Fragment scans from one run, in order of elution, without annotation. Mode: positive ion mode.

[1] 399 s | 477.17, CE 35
135.06 1.00
297.14 0.17
314.79 0.07
459.02 0.03
313.99 0.03
296.20 0.02
324.59 0.02
315.40 0.02
325.25 0.01
405.01 0.01

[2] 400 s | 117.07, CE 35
70.96 1.00
99.02 0.05
88.93 0.02

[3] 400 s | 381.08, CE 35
200.98 1.00
219.10 0.84
180.13 0.08
363.12 0.05
261.07 0.02
208.34 0.02
117.19 0.02
280.66 0.02
352.49 0.02
247.30 0.02
290.73 0.01
203.19 0.01
350.83 0.01
279.47 0.01
340.83 0.01
322.20 0.01

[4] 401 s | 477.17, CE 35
134.97 1.00
314.89 0.08
297.11 0.08
314.18 0.04
459.19 0.03
296.46 0.03
324.85 0.02
362.49 0.01
249.32 0.01
395.29 0.01
363.21 0.01

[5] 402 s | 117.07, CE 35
70.97 1.00
99.06 0.04
89.01 0.02

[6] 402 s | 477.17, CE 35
135.07 1.00
297.17 0.11
314.71 0.07
296.45 0.05
459.37 0.02
325.01 0.01
313.53 0.01

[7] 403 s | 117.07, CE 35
70.93 1.00
98.94 0.08
88.98 0.04
74.90 0.02

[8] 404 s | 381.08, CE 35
201.13 1.00
219.08 0.95
180.19 0.12
362.58 0.07
321.33 0.04
135.15 0.04
351.41 0.04
205.31 0.03
350.60 0.03
364.41 0.03
363.35 0.03
347.48 0.02
281.07 0.02
322.06 0.02
116.82 0.02
251.15 0.02
319.17 0.02
262.14 0.01
265.19 0.01
309.40 0.01
135.93 0.01
117.96 0.01
345.48 0.01
291.19 0.01
247.14 0.01
315.36 0.01
337.05 0.01

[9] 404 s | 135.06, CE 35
89.08 1.00
75.00 0.77
117.04 0.40
102.98 0.30
88.05 0.02
57.00 0.01

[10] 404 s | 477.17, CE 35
134.97 1.00
296.97 0.16
314.83 0.11
335.22 0.04
458.32 0.02
193.08 0.02
379.19 0.02
347.12 0.02
324.85 0.02
163.04 0.01
364.32 0.01
305.69 0.01

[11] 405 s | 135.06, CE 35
88.96 1.00
75.00 0.60
116.95 0.33
102.95 0.23

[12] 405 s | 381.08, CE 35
201.05 1.00
219.08 0.95
363.31 0.12
320.75 0.11
334.81 0.05
247.46 0.05
246.84 0.04
350.84 0.04
180.24 0.04
222.75 0.03
287.47 0.03
135.08 0.03
261.26 0.03
351.45 0.03
179.58 0.03
263.20 0.03
317.26 0.03
290.98 0.02
217.32 0.02
177.19 0.02
360.73 0.02
337.16 0.02
235.13 0.02
331.36 0.02
274.95 0.02
366.56 0.02
349.21 0.02
344.95 0.02

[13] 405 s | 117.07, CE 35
70.93 1.00
99.09 0.20
89.04 0.10
75.05 0.04
84.95 0.01

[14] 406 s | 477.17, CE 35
135.01 1.00
297.08 0.12
315.01 0.08
314.22 0.07
361.20 0.04
335.32 0.03
334.18 0.03
307.08 0.03
296.30 0.02
459.29 0.02
333.20 0.02
192.99 0.02
441.08 0.02
411.10 0.01
271.28 0.01
147.02 0.01
397.45 0.01
162.04 0.01
412.88 0.01
309.19 0.01

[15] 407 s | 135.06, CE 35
89.05 1.00
74.97 0.32
117.04 0.25
103.05 0.11

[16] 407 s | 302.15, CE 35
284.96 1.00
123.09 0.30
284.28 0.25
105.00 0.03
171.24 0.01
212.29 0.01

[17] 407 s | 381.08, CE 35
201.04 1.00
219.07 0.98
362.62 0.34
363.35 0.24
335.20 0.19
247.07 0.19
336.82 0.15
290.09 0.14
135.00 0.09
291.36 0.08
345.07 0.07
265.34 0.07
242.14 0.07
147.11 0.06
196.24 0.05
287.40 0.05
201.98 0.05
180.18 0.05
300.30 0.05
323.17 0.05
221.30 0.04
258.23 0.04
316.93 0.04
245.42 0.04
275.17 0.04
351.08 0.04
203.15 0.04
321.04 0.04

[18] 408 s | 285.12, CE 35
122.99 1.00
105.01 0.28
267.09 0.20
87.04 0.07
239.21 0.06
257.36 0.04
229.27 0.04
243.11 0.04
241.23 0.03
240.20 0.03
242.25 0.03
204.19 0.03
255.19 0.03
116.18 0.03
211.20 0.03
201.16 0.02
270.37 0.02
223.22 0.02
162.90 0.02
225.14 0.02
221.07 0.02
276.19 0.02
269.26 0.02
138.20 0.02
256.45 0.02
253.20 0.01
102.14 0.01
268.17 0.01

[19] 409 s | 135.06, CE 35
88.96 1.00
116.92 0.21
74.99 0.16
103.06 0.06
107.04 0.01

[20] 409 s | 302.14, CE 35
284.89 1.00
123.00 0.26
284.22 0.16
105.07 0.02
283.25 0.02
221.08 0.02
293.05 0.01
211.94 0.01
171.13 0.01
140.13 0.01

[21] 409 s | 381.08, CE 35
219.00 1.00
201.07 0.97
363.11 0.47
362.32 0.20
247.06 0.18
203.11 0.16
344.97 0.14
334.70 0.13
321.24 0.12
337.11 0.12
265.25 0.11
364.11 0.11
319.14 0.10
157.12 0.09
251.28 0.09
180.16 0.09
277.05 0.08
329.50 0.07
309.15 0.07
324.93 0.06
335.51 0.06
307.35 0.05
261.00 0.05
344.17 0.04
202.03 0.04
339.66 0.04
275.10 0.04
158.76 0.04

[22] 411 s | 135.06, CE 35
88.97 1.00
117.10 0.15
75.07 0.10
103.03 0.03
107.05 0.01
116.47 0.01

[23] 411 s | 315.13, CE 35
153.12 1.00
181.07 0.37
138.14 0.19
297.18 0.19
135.12 0.18
177.00 0.10
116.98 0.10
178.09 0.07
176.01 0.04
271.07 0.04
99.06 0.03
287.18 0.03
296.24 0.03
270.31 0.02
269.26 0.02
253.40 0.02
298.13 0.02
139.08 0.02
137.41 0.02
285.19 0.02
183.06 0.02
203.06 0.02
180.00 0.02
223.15 0.01
231.15 0.01
225.12 0.01
279.19 0.01
268.19 0.01

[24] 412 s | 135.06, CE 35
88.97 1.00
116.96 0.16
75.01 0.10
103.08 0.04
87.93 0.01

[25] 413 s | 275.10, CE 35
138.05 1.00
152.10 0.36
231.19 0.11
94.07 0.06
187.13 0.03

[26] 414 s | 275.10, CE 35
138.02 1.00
152.09 0.35
231.15 0.10
94.06 0.06
187.16 0.04

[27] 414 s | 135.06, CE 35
89.03 1.00
97.59 0.23
74.95 0.08
103.53 0.06
117.21 0.06
119.08 0.04

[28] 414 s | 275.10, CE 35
138.09 1.00
139.06 0.74
152.15 0.34
153.10 0.27
232.19 0.14
94.04 0.06
188.27 0.05
95.11 0.05
231.12 0.03

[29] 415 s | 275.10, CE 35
138.03 1.00
152.14 0.36
231.22 0.09
94.08 0.07
187.23 0.03

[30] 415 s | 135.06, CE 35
89.01 1.00
117.04 0.09
75.11 0.07
71.04 0.01
78.72 0.01
95.30 0.01
107.39 0.01

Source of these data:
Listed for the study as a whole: Medicago truncatula, blank sample
MS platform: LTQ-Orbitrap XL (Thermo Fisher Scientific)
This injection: cultivar: Jemalong A17; organism: Medicago truncatula; tissue: shoot
Study: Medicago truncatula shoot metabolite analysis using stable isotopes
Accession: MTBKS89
